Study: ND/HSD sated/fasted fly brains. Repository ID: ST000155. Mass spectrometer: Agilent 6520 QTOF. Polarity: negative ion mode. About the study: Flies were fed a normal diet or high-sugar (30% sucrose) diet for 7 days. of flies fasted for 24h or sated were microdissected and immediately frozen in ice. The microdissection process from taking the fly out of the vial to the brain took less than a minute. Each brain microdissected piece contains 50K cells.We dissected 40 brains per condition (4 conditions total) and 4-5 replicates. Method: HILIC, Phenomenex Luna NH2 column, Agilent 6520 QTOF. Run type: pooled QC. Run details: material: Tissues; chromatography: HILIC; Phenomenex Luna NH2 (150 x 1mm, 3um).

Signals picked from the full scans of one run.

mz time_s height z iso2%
783.024 453 4.9e3 - -
686.999 458 3.5e3 - -
715.037 463 2.0e4 1 -
538.019 464 3.0e3 1 -
552.034 470 7.6e3 - -
470.032 474 8.2e3 - -
634.037 476 5.8e3 - -
551.031 477 4.4e4 - -
797.041 477 8.7e3 - -
879.044 477 3.7e3 - -
199.170 494 1.8e4 1 -
281.173 495 5.4e3 1 -
606.072 499 6.5e3 - -
360.065 502 9.8e3 - -
278.062 503 5.5e3 - -
442.067 506 1.1e4 - -
941.536 508 1.0e4 1 -
859.534 509 8.2e4 1 -
524.070 509 8.1e3 - -
1023.539 509 3.1e3 1 -
196.059 510 2.2e4 - -
114.056 510 1.9e4 1 -
770.078 510 3.9e3 - -
857.519 511 7.3e4 1 -
688.075 511 4.8e3 - -
939.522 512 9.5e3 1 -
510.053 512 3.0e3 - -
293.179 514 4.9e3 1 -
855.503 515 2.3e4 1 -
248.972 515 1.2e4 - -
835.531 515 1.0e4 1 15
937.505 515 3.8e3 1 -
833.518 516 2.4e4 1 -
915.520 516 3.7e3 1 -
831.502 518 1.4e4 1 -
853.486 518 4.4e3 1 -
829.486 522 3.0e3 1 -
807.501 523 8.1e3 1 25
805.486 524 4.0e3 - -
447.133 544 2.9e3 - -
